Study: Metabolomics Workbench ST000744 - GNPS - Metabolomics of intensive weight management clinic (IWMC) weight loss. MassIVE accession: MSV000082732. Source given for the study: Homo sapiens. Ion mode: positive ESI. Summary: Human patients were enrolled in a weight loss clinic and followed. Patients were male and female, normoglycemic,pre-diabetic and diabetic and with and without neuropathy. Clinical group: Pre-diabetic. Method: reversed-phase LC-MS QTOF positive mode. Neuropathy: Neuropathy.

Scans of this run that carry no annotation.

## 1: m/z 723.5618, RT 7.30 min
580.5392 [0.25] 581.5429 [0.20] 582.5435 [1.00] 608.5750 [0.04] 723.5663 [0.98]

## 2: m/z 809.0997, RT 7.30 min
124.9998 [0.04] 184.0736 [1.00] 185.0719 [0.12] 186.0780 [0.05] 624.5658 [0.11] 625.5062 [0.08] 625.5745 [0.50] 626.5309 [0.09]
626.5770 [0.19] 626.6057 [0.09] 627.5394 [0.07] 667.5545 [0.09] 668.5338 [0.04] 668.5630 [0.06] 668.5871 [0.09] 748.5561 [0.08]
748.5908 [0.06] 749.5682 [0.75] 750.5123 [0.06] 750.5757 [0.56] 784.5832 [0.11] 784.6115 [0.04] 788.6076 [0.10] 788.6484 [0.03]
789.6137 [0.07] 806.9821 [0.04] 807.0703 [0.04] 809.1032 [0.26]

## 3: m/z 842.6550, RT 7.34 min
184.0725 [0.12] 659.5441 [0.01] 783.5272 [0.05] 784.5848 [0.20] 786.5988 [0.37] 836.6326 [0.01] 842.6624 [1.00]

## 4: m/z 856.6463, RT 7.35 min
184.0733 [0.11] 798.6364 [0.14] 856.6440 [1.00]

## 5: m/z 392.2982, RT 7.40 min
71.0873 [0.04] 121.0279 [0.04] 149.0231 [1.00] 150.0255 [0.56] 167.0336 [0.11] 168.0391 [0.05] 279.1558 [0.04] 280.1623 [0.06]

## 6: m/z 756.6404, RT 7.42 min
184.0726 [0.35] 236.2393 [0.20] 289.2601 [0.04] 295.3145 [0.05] 363.2895 [0.49] 364.2926 [0.92] 365.2933 [0.53] 392.2932 [0.34]
393.2946 [0.48] 394.3005 [0.23] 487.2980 [0.07] 558.5642 [0.12] 576.5749 [0.46] 594.5704 [0.05] 613.5628 [0.05] 615.5630 [0.94]
721.6081 [0.05] 738.6248 [1.00]

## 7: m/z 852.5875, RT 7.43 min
184.0738 [0.23] 262.0482 [0.03] 669.5953 [0.22] 792.5211 [0.13] 792.5773 [0.06] 793.5107 [0.28] 793.5887 [0.55] 794.6032 [0.24]
796.6313 [0.05] 852.5761 [1.00]

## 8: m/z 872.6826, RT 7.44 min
184.0731 [0.13] 814.6326 [1.00]

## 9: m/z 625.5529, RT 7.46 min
59.0629 [1.00] 88.1112 [0.07] 590.5302 [0.35] 607.5938 [0.76] 608.4087 [0.18]

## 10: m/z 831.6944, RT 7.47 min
184.0731 [0.19] 185.0765 [0.01] 465.3477 [0.01] 773.6475 [0.21] 813.6782 [0.01] 831.6898 [1.00]

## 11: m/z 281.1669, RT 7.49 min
121.0284 [0.05] 122.0324 [0.04] 123.0321 [0.05] 149.0233 [0.57] 150.0269 [0.85] 151.0277 [1.00] 205.0824 [0.04] 206.0930 [0.07]
207.0920 [0.16] 281.1641 [0.19]

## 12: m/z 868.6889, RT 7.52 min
184.0742 [0.28] 685.5593 [0.07] 809.5381 [0.08] 809.5654 [0.07] 810.6087 [1.00] 810.6680 [0.11] 812.6081 [0.84]

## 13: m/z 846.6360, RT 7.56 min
184.0735 [0.08] 641.5991 [0.01] 661.6092 [0.01] 663.5681 [0.02] 787.5562 [0.12] 788.6144 [0.11] 843.9431 [0.01] 846.6396 [1.00]

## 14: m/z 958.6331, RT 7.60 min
495.2605 [0.04] 551.3256 [0.03] 607.3958 [0.15] 663.4533 [1.00] 680.4902 [0.47] 898.6040 [0.08] 900.6909 [0.19] 900.7297 [0.09]

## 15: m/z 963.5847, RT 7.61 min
301.1374 [0.04] 604.6059 [0.03] 622.6230 [0.04] 685.4354 [1.00] 928.6758 [0.03] 946.7177 [0.20] 963.5938 [0.58]

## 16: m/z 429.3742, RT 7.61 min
59.0641 [0.01] 69.0710 [0.01] 137.0909 [0.02] 163.1118 [0.05] 165.0938 [0.21] 191.1046 [0.02] 215.1465 [0.04] 275.1985 [0.02]
411.3663 [0.01] 429.3687 [1.00]

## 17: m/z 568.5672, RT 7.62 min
266.2836 [0.05] 268.2970 [0.12] 284.2994 [0.10] 300.2897 [0.03] 532.5592 [0.03] 533.5319 [0.02] 550.5518 [0.58] 568.5646 [1.00]

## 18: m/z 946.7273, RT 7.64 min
264.2703 [0.12] 282.2823 [0.04] 574.5899 [0.03] 586.5880 [0.08] 604.6037 [0.75] 622.6117 [0.16] 766.6564 [0.06] 813.6607 [0.03]
814.6827 [0.03] 815.6602 [0.04] 815.7324 [0.02] 886.6201 [0.06] 886.6689 [0.04] 928.7092 [0.76] 946.7226 [1.00]

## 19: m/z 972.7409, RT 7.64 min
264.2697 [0.09] 600.6207 [0.02] 612.6113 [0.07] 630.6170 [0.61] 648.6304 [0.11] 792.6862 [0.02] 954.7206 [0.63] 972.7366 [1.00]

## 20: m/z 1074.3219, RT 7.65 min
355.0869 [0.03] 431.1126 [0.13] 445.1222 [0.05] 503.1192 [0.03] 1074.3110 [1.00]

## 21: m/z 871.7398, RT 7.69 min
184.0728 [0.15] 813.6839 [1.00] 871.7395 [0.22]

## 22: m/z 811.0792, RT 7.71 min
184.0737 [0.20] 626.5883 [0.09] 627.5853 [0.63] 628.5919 [0.09] 750.5748 [0.09] 751.5815 [1.00] 752.5832 [0.24] 787.6691 [0.07]

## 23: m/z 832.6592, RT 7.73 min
184.0734 [0.07] 185.0758 [0.01] 389.3079 [0.01] 612.6170 [0.01] 649.5014 [0.01] 649.5300 [0.01] 652.6188 [0.04] 670.6331 [0.07]
691.6002 [0.03] 773.5020 [0.03] 774.6348 [0.25] 832.6497 [1.00]

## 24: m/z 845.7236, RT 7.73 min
184.0728 [0.16] 787.6682 [1.00] 845.7164 [0.27]

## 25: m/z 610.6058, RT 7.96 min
59.0611 [0.20] 281.0544 [0.15] 311.2561 [0.35] 313.2712 [0.28] 337.2700 [0.12] 339.2858 [0.25] 339.3105 [0.12] 355.0679 [0.21]
575.4894 [0.56] 575.5146 [1.00] 577.5246 [0.48]

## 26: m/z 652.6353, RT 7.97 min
59.0630 [0.08] 264.2694 [0.05] 282.2794 [0.02] 337.2704 [0.02] 338.2908 [0.01] 339.2959 [0.03] 355.2801 [0.05] 355.3183 [0.05]
355.3472 [0.01] 379.2817 [0.02] 379.2958 [0.01] 381.3039 [0.05] 407.3087 [0.01] 407.3229 [0.03] 547.4724 [0.08] 575.5259 [0.01]
576.5726 [0.04] 594.5656 [0.01] 594.6051 [0.01] 603.5331 [0.01] 616.6104 [0.03] 617.5197 [0.02] 617.5509 [0.07] 617.5898 [0.01]
634.6161 [0.13] 635.5375 [0.01] 650.5294 [0.01] 652.6349 [1.00]

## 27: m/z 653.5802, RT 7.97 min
59.0629 [0.15] 60.0656 [0.01] 264.2713 [0.02] 265.2746 [0.04] 302.1486 [0.01] 337.2714 [0.02] 355.2762 [0.02] 355.2912 [0.04]
355.3364 [0.01] 356.2875 [0.03] 380.2836 [0.01] 381.3116 [0.03] 382.3093 [0.02] 407.3069 [0.03] 548.4554 [0.01] 548.4760 [0.03]
552.5629 [0.01] 576.4922 [0.02] 576.5700 [0.01] 577.6043 [0.01] 618.5425 [0.01] 635.5961 [0.02] 635.6313 [0.09] 636.5175 [0.01]
653.5795 [1.00]

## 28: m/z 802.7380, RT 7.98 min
125.0003 [0.05] 184.0735 [1.00] 185.0764 [0.29] 784.6769 [0.13] 800.1220 [0.05]

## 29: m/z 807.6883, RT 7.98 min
184.0752 [0.05] 185.0757 [0.01] 387.2913 [0.03] 388.2872 [0.03] 420.3247 [0.01] 421.3239 [0.01] 594.6121 [0.02] 600.6317 [0.01]
602.5300 [0.01] 618.6009 [0.01] 623.4966 [0.01] 624.5067 [0.04] 624.5438 [0.01] 624.6282 [0.12] 643.5464 [0.01] 666.6062 [0.01]
748.4983 [0.01] 748.5236 [0.01] 748.6180 [0.22] 807.6969 [1.00]

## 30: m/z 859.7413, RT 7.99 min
184.0731 [0.14] 801.6845 [1.00] 859.7284 [0.39]

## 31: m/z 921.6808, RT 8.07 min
301.1425 [0.09] 643.5273 [1.00] 921.6847 [0.27]

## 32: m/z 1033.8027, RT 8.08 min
413.2673 [0.28] 642.5813 [0.05] 643.5270 [1.00] 1033.8062 [0.50]

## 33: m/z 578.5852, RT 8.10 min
266.2847 [0.19] 268.3029 [0.02] 284.2974 [0.03] 301.1403 [0.27] 312.3258 [0.08] 560.5786 [0.23] 561.5269 [0.01] 561.5641 [0.01]
578.5865 [1.00]

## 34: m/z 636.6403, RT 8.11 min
59.0629 [0.05] 264.2665 [0.31] 282.2738 [0.05] 337.2730 [0.15] 339.2897 [0.14] 600.6006 [0.05] 600.6287 [0.04] 601.5172 [0.14]
601.5419 [0.07] 618.6221 [1.00] 619.5249 [0.05] 636.6343 [1.00]

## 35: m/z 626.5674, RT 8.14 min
313.2753 [0.09] 327.2894 [0.36] 339.2908 [0.35] 353.3043 [0.09] 591.5357 [1.00] 609.5477 [0.16] 626.5749 [0.59]

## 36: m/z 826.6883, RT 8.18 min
184.0738 [0.24] 654.6169 [0.11] 778.6056 [0.25] 779.6127 [0.05] 815.6976 [1.00] 816.6999 [0.23]

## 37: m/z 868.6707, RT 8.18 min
184.0737 [0.10] 778.6059 [0.02] 810.6006 [0.44] 837.6896 [0.05] 838.6569 [0.04] 838.6910 [0.02] 839.1651 [0.01] 868.6805 [1.00]

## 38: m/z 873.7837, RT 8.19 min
184.0731 [0.13] 815.7000 [1.00]

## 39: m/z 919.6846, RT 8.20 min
654.6254 [0.06] 778.6042 [0.17] 837.6799 [0.93] 919.6801 [1.00]

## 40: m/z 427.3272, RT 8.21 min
57.0724 [0.02] 71.0921 [0.02] 86.0945 [0.02] 105.0301 [0.03] 118.9180 [0.02] 149.0227 [0.05] 162.9458 [0.16] 180.9556 [0.02]
185.1204 [0.07] 222.0117 [0.03] 222.0251 [0.04] 264.2630 [0.16] 306.9692 [0.02] 418.3215 [0.30] 418.3395 [0.04] 418.3503 [0.01]
418.8215 [0.14] 427.3241 [1.00]

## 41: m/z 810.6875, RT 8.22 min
184.0730 [1.00] 264.2675 [0.35] 362.2844 [0.05] 363.2870 [0.04] 384.3883 [0.07] 444.3240 [0.04] 618.6364 [0.10] 627.5237 [0.05]
627.5696 [0.08] 630.6183 [0.62] 632.6344 [0.28] 648.6221 [0.16] 669.5952 [0.09] 751.4855 [0.05] 751.5425 [0.08] 751.5729 [0.10]
792.7141 [0.05]

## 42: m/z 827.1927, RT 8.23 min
184.0739 [0.50] 185.0777 [0.05] 654.6172 [0.19] 655.6104 [0.08] 655.6448 [0.05] 778.6113 [0.22] 779.6087 [0.16] 779.6619 [0.03]
815.6982 [0.76] 816.7042 [1.00] 817.6974 [0.09] 827.1874 [0.32]

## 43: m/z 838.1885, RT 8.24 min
654.6160 [0.35] 655.6195 [0.46] 778.6096 [0.50] 779.6111 [1.00] 836.0105 [0.03] 838.1813 [0.07]

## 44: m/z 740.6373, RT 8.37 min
282.2793 [0.13] 309.2745 [0.02] 350.3385 [0.02] 361.2701 [0.08] 439.3362 [0.03] 453.3585 [0.03] 467.3715 [0.44] 551.5052 [0.20]
565.5119 [0.02] 599.5023 [0.09] 722.5031 [0.02] 740.6395 [1.00]

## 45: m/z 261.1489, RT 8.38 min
59.0610 [0.05] 98.9760 [1.00] 99.9801 [0.27] 140.0033 [0.16] 141.0406 [0.16] 159.0008 [0.26] 159.0262 [0.39] 201.0611 [0.15]
243.1603 [0.21]

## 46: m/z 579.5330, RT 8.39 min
301.1407 [1.00] 579.5339 [0.93]

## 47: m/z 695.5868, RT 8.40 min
578.6871 [0.03] 580.5377 [1.00] 604.6141 [0.04]

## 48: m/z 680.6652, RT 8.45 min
59.0629 [0.13] 381.2988 [0.02] 383.3164 [0.14] 407.3139 [0.24] 409.3302 [0.03] 439.2028 [0.02] 495.2664 [0.11] 551.3273 [0.14]
575.5024 [0.23] 604.5994 [0.05] 607.3881 [0.21] 663.4521 [0.63] 680.6652 [1.00]

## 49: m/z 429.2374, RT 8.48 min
59.0635 [0.12] 85.0973 [0.08] 102.1243 [0.07] 131.0856 [0.08] 137.0940 [0.05] 163.1107 [0.09] 165.0899 [1.00] 177.0944 [0.09]
191.1043 [0.10] 205.1237 [0.10] 219.1365 [0.14] 295.1993 [0.08] 368.9714 [0.04] 383.3284 [0.04] 401.3510 [0.14] 412.3799 [0.05]

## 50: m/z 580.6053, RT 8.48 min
268.3001 [0.14] 301.1412 [0.93] 302.1434 [1.00] 312.3278 [0.05] 517.4603 [0.05] 562.5807 [0.22] 563.4385 [0.04] 563.5190 [0.04]
563.5598 [0.07] 563.5945 [0.04] 580.6006 [0.62]

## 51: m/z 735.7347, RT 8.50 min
88.1123 [0.16] 184.0725 [0.02] 185.0739 [0.01] 262.2469 [0.01] 264.2661 [0.03] 282.2803 [0.01] 339.2884 [0.01] 414.2594 [0.01]
447.3227 [0.01] 612.5860 [0.01] 612.6060 [0.01] 630.6149 [0.15] 647.4893 [0.01] 648.6208 [0.07] 648.6520 [0.01] 718.5616 [0.01]
735.7323 [1.00]
